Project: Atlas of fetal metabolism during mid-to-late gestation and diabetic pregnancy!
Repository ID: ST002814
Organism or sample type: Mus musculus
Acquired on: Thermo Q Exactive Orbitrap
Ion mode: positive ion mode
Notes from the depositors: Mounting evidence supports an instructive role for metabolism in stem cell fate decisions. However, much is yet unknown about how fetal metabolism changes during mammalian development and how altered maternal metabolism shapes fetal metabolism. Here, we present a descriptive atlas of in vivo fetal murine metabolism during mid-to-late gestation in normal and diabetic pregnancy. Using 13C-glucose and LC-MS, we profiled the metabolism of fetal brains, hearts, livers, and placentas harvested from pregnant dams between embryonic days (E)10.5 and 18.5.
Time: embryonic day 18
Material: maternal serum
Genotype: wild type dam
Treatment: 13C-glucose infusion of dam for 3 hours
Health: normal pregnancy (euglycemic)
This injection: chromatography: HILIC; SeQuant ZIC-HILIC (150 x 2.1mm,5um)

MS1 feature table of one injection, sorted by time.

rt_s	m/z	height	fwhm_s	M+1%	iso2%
971	414.848	1.2e4	14	-	-
971	294.905	1.0e4	18	-	-
971	293.908	9.7e3	21	-	-
971	402.014	8.1e3	21	-	-
971	200.172	6.4e3	151	-	-
975	144.138	7.7e3	196	-	-
975	127.075	6.6e3	200	-	-
981	142.005	3.3e4	42	-	-
988	105.042	2.1e5	14	-	-
988	206.943	5.9e4	29	-	-
992	234.076	3.8e5	183	8	-
992	212.032	8.2e4	23	-	-
992	256.058	8.2e4	26	-	-
992	140.971	7.4e4	56	-	-
992	268.893	4.6e4	20	-	-
992	224.185	3.0e4	269	-	-
995	168.969	3.7e5	16	-	-
995	705.836	3.5e5	16	12	-
995	758.818	3.1e5	16	13	-
995	698.791	3.1e5	19	-	-
995	169.003	3.1e5	13	-	-
995	128.939	2.9e5	25	-	-
995	128.957	2.8e5	29	-	-
995	601.845	2.7e5	16	-	-
995	168.953	2.3e5	25	-	-
995	168.889	2.3e5	20	-	-
995	643.837	2.2e5	16	-	-
995	685.827	2.2e5	16	-	-
995	727.818	1.9e5	16	-	-
995	769.809	1.9e5	16	-	-
995	168.939	1.8e5	23	-	-
995	760.791	1.8e5	19	-	-
995	537.872	1.7e5	16	-	-
995	811.801	1.7e5	13	-	-
995	234.955	1.6e5	19	-	-
995	789.819	1.6e5	20	-	-
995	853.792	1.5e5	16	-	-
995	831.810	1.4e5	16	-	-
995	782.774	1.4e5	22	-	-
995	128.973	1.4e5	29	-	-
995	128.933	1.3e5	22	-	-
995	235.012	1.3e5	22	-	-
995	926.782	1.2e5	23	-	-
995	633.346	1.1e5	13	-	-
995	168.955	1.0e5	23	-	-
995	296.971	1.0e5	19	-	-
995	844.772	1.0e5	16	-	-
995	475.873	9.8e4	16	-	-
995	398.884	9.7e4	16	-	-
995	873.801	9.4e4	16	-	-
995	895.782	9.1e4	20	-	-
995	168.915	8.9e4	22	-	-
995	696.817	8.9e4	16	-	-
995	622.356	8.6e4	13	59	-
995	274.957	8.0e4	23	-	-
995	234.907	7.9e4	16	-	-
995	706.338	7.9e4	13	54	-
995	78.956	7.5e4	10	-	-
995	497.854	7.1e4	13	-	-
995	804.754	6.9e4	16	-	-
995	664.347	6.9e4	16	86	-
995	168.977	6.8e4	23	-	-
995	275.029	6.8e4	20	-	-
995	623.827	6.7e4	13	-	-
995	318.959	6.5e4	13	-	-
995	915.791	6.3e4	16	-	-
995	979.763	6.2e4	16	-	-
995	707.809	6.2e4	13	-	-
995	717.329	6.2e4	20	-	-
995	780.799	6.1e4	20	-	-
995	581.836	6.0e4	16	-	-
995	549.365	5.9e4	13	-	-
995	88.978	5.2e4	16	-	-
995	759.320	5.0e4	16	84	-
995	145.980	4.5e4	20	-	-
995	72.758	4.4e4	13	-	-
995	665.818	4.4e4	20	-	-
995	885.292	4.2e4	20	-	-
995	169.979	3.6e4	19	-	-
995	917.765	3.5e4	16	-	-
995	166.974	3.0e4	20	-	-
998	579.863	3.8e5	16	-	-
998	486.838	3.8e5	19	-	-
998	862.810	3.6e5	19	-	-
998	552.809	3.4e5	19	-	-
998	822.792	3.4e5	19	-	-
998	614.809	3.4e5	19	-	-
998	530.828	3.3e5	19	-	-
998	747.828	2.6e5	16	-	-
998	946.792	2.5e5	19	-	-
998	147.998	2.5e5	29	-	-
998	906.773	2.4e5	16	-	-
998	559.854	2.4e5	16	-	-
998	842.801	2.1e5	16	-	-
998	211.951	2.0e5	19	-	-
998	636.791	1.8e5	19	-	-
998	517.863	1.5e5	16	-	-
998	314.901	1.3e5	16	-	-
998	506.873	1.3e5	16	-	-
998	612.837	1.3e5	16	-	-
998	70.316	1.1e5	19	-	-
998	528.855	1.1e5	16	-	-
998	720.772	1.1e5	16	-	-
998	990.756	1.1e5	16	-	-
998	190.953	1.1e5	22	-	-
998	186.956	1.0e5	23	-	-
998	317.915	8.9e4	22	-	-
998	937.773	8.8e4	23	-	-
998	675.338	8.4e4	13	60	-
998	104.008	8.3e4	29	-	-
998	591.356	8.2e4	13	-	-
998	928.755	7.9e4	16	-	-
998	79.647	7.7e4	16	-	-
998	658.771	7.4e4	16	-	-
998	484.894	7.3e4	26	-	-
998	728.320	6.8e4	9	-	-
998	77.205	6.7e4	16	-	-
998	413.872	6.2e4	13	-	-
998	748.329	6.0e4	13	-	-
998	791.791	6.0e4	13	-	-
998	580.365	6.0e4	16	-	-
998	84.963	5.9e4	16	-	-
998	801.310	5.5e4	13	-	-
998	539.845	5.4e4	13	-	-
998	379.915	5.4e4	16	-	-
998	957.782	5.2e4	13	-	-
998	843.303	4.3e4	16	-	-
998	770.311	4.3e4	13	-	-
998	354.894	4.2e4	19	-	-
998	790.320	4.1e4	16	-	-
998	644.338	3.5e4	16	-	-
998	171.099	3.5e4	23	-	-
998	82.027	3.4e4	16	-	-
998	158.154	3.2e4	303	-	-
998	950.736	2.6e4	20	-	-
1001	169.005	2.4e5	19	-	-
1001	128.972	1.8e5	23	-	-
1001	724.814	1.6e5	12	-	-
1001	640.832	1.4e5	12	-	-
1001	168.951	1.4e5	19	-	-
1001	713.823	1.3e5	12	-	-
1001	671.832	1.3e5	12	-	-
1001	128.942	1.2e5	23	-	-
1001	128.944	1.1e5	25	-	-
1001	128.945	9.2e4	29	-	-
1001	296.900	8.6e4	23	-	-
1001	168.975	7.5e4	26	-	-
1001	128.965	7.3e4	23	-	-
1001	127.969	7.1e4	22	-	-
1001	209.972	6.0e4	23	-	-
1001	358.880	5.3e4	23	-	-
1004	670.801	2.8e5	15	-	-
1004	816.784	2.6e5	15	-	-
1004	168.971	2.0e5	22	-	-
1004	682.823	1.7e5	12	-	-
1004	900.766	1.6e5	15	-	-
1004	692.783	1.5e5	12	-	-
1004	598.841	1.3e5	12	-	-
1004	754.784	1.2e5	12	-	-
1004	629.842	1.2e5	12	-	-
1004	766.805	1.2e5	9	-	-
1004	587.851	1.2e5	12	-	-
1004	838.765	1.0e5	12	-	-
1004	568.782	1.0e5	12	-	-
1004	984.747	9.7e4	12	-	-
1004	651.823	9.5e4	12	-	-
1004	609.832	9.2e4	9	-	-
1004	128.963	8.7e4	35	-	-
1004	234.959	8.0e4	19	-	-
1004	502.811	7.9e4	15	-	-
1004	878.784	6.5e4	12	-	-
1007	710.819	3.6e5	15	-	-
1007	462.819	3.4e5	15	-	-
1007	794.802	2.2e5	15	-	-
1007	144.907	2.1e5	12	-	-
1007	524.819	1.9e5	15	-	-
1007	144.945	1.6e5	12	-	-
1007	608.801	1.6e5	15	-	-
1007	832.757	1.5e5	13	-	-
1007	630.784	1.1e5	15	-	-
1007	916.740	1.1e5	13	-	-
1007	546.801	1.1e5	12	-	-
1007	690.810	9.6e4	9	-	-
1007	714.767	8.9e4	12	-	-
1007	184.893	7.9e4	19	-	-
1007	482.854	5.9e4	12	-	-
1007	250.932	5.1e4	35	-	-
1010	518.811	3.1e5	16	-	-
1010	642.811	3.0e5	16	-	-
1010	412.821	2.9e5	16	-	-
1010	144.973	2.8e5	22	-	-
1010	144.880	2.8e5	19	-	-
1010	748.775	2.7e5	13	-	-
1010	726.793	2.7e5	13	-	-
1010	456.811	2.4e5	16	-	-
1010	478.793	2.4e5	13	-	-
1010	224.912	2.2e5	25	-	-
1010	144.921	2.1e5	19	-	-
1010	602.793	2.1e5	13	-	-
1010	686.775	2.0e5	13	-	-
